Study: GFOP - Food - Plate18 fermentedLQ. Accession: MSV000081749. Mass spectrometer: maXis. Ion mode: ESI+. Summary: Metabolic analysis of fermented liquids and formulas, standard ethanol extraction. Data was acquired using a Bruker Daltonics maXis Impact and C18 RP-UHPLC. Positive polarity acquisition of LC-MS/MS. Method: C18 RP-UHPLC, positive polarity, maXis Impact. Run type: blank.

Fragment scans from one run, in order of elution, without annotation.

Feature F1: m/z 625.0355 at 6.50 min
393.970 (2) 475.993 (3) 477.990 (5) 540.006 (11) 558.017 (4) 622.029 (100) 623.032 (18)

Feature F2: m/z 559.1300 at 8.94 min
223.062 (6) 225.058 (7) 285.010 (4) 287.007 (4) 301.058 (5) 355.070 (4) 356.071 (3) 357.067 (11) 358.066 (3) 559.131 (100)

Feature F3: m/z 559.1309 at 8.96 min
223.060 (5) 224.063 (3) 225.060 (6) 227.041 (5) 299.061 (5) 300.063 (4) 301.059 (6) 355.068 (4) 357.067 (11) 559.131 (100)

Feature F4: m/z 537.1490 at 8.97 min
223.063 (63) 225.043 (35) 266.998 (20) 285.009 (81) 286.009 (31) 299.061 (68) 300.062 (21) 355.069 (100) 356.070 (41) 357.070 (23)

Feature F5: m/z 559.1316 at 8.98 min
223.062 (8) 225.059 (6) 227.039 (4) 285.010 (3) 287.005 (5) 299.061 (5) 301.060 (7) 356.070 (4) 357.065 (6) 559.131 (100)

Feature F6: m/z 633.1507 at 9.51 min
223.062 (8) 225.061 (5) 285.008 (4) 299.062 (4) 301.057 (5) 355.069 (6) 356.070 (7) 357.067 (15) 358.068 (4) 633.150 (100)

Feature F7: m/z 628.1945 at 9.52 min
223.063 (54) 224.063 (11) 225.043 (21) 285.009 (34) 299.060 (42) 355.069 (100) 356.070 (33) 357.067 (20) 359.028 (23) 371.101 (20)

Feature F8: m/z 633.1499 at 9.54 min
223.062 (10) 225.056 (4) 285.008 (5) 287.006 (6) 299.061 (6) 301.058 (6) 355.070 (6) 356.070 (6) 357.067 (16) 633.150 (100)

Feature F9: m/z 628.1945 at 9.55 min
223.062 (63) 225.042 (23) 285.008 (40) 299.061 (46) 300.061 (13) 355.070 (100) 356.071 (37) 357.066 (24) 359.028 (29) 371.100 (22)

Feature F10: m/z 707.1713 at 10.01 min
184.070 (22) 223.063 (6) 285.009 (5) 299.063 (4) 301.059 (4) 355.070 (8) 356.070 (6) 357.066 (11) 361.027 (5) 707.169 (100)

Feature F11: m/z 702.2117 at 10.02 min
184.072 (19) 223.063 (45) 285.008 (30) 299.061 (48) 355.069 (100) 356.069 (40) 357.066 (22) 359.028 (40) 371.100 (30) 429.088 (29)

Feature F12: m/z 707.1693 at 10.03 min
223.062 (4) 299.061 (4) 300.061 (3) 301.057 (4) 355.069 (7) 356.069 (5) 357.068 (10) 359.028 (4) 361.026 (4) 707.169 (100)

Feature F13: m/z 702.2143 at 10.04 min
223.062 (46) 225.043 (15) 285.009 (28) 299.061 (47) 355.069 (100) 356.070 (32) 357.064 (18) 359.029 (42) 371.100 (31) 429.089 (21)

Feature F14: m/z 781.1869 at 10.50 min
184.073 (22) 223.063 (7) 285.009 (5) 299.060 (9) 300.059 (5) 355.068 (14) 356.071 (12) 357.067 (16) 359.027 (7) 781.187 (100)

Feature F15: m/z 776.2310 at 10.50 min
223.063 (32) 285.008 (20) 299.061 (46) 355.069 (100) 356.070 (35) 357.068 (22) 359.027 (38) 371.100 (34) 372.101 (13) 429.087 (23)

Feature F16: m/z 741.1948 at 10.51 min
149.044 (31) 167.054 (36) 225.042 (24) 239.094 (33) 281.049 (22) 299.060 (100) 300.059 (24) 355.069 (22) 359.027 (56) 415.038 (26)

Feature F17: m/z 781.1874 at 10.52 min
184.072 (46) 223.062 (9) 299.062 (9) 300.060 (8) 355.070 (15) 356.069 (14) 357.069 (18) 359.029 (8) 361.026 (6) 781.188 (100)

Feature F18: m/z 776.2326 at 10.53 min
223.061 (32) 225.042 (14) 285.010 (20) 299.059 (48) 355.067 (100) 356.071 (36) 357.066 (21) 359.027 (35) 371.100 (30) 429.086 (20)

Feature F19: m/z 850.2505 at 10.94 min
223.062 (30) 285.009 (19) 299.061 (38) 355.070 (100) 356.070 (34) 357.068 (17) 359.029 (32) 371.100 (39) 429.088 (28) 445.123 (15)

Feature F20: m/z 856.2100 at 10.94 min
223.062 (8) 299.059 (12) 300.062 (7) 355.071 (18) 356.069 (17) 357.068 (22) 358.065 (9) 361.027 (8) 371.101 (8) 856.209 (100)

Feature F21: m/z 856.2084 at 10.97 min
225.059 (7) 299.059 (13) 355.068 (24) 356.071 (16) 357.066 (28) 358.066 (15) 361.028 (11) 371.101 (8) 373.097 (14) 856.207 (100)

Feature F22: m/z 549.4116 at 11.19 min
549.409 (100)

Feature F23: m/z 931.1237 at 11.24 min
591.372 (3) 649.413 (3) 877.724 (3) 928.648 (3) 931.120 (100)

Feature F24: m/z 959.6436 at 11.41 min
87.046 (4) 903.737 (5) 904.749 (5) 905.759 (34) 906.764 (8) 957.680 (5) 959.638 (100)

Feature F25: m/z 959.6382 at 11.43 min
87.045 (4) 601.497 (3) 903.738 (5) 904.734 (4) 905.754 (26) 906.753 (8) 959.639 (100)

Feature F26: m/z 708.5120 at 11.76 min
495.267 (64) 496.269 (17) 551.326 (88) 552.331 (33) 607.389 (100) 608.395 (39) 609.399 (11) 663.452 (91) 664.458 (42) 665.458 (7)

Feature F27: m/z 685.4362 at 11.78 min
685.436 (100)

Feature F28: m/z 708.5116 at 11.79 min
439.203 (9) 495.266 (70) 496.270 (24) 551.329 (98) 552.332 (36) 607.392 (100) 608.396 (38) 663.452 (80) 664.460 (43) 665.463 (9)

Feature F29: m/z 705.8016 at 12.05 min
495.260 (6) 551.334 (14) 663.457 (12) 690.469 (9) 705.802 (100)

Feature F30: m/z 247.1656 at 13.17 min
83.064 (3) 107.060 (6) 124.086 (100) 125.089 (7) 148.086 (25) 149.089 (4) 165.112 (11) 189.113 (2)
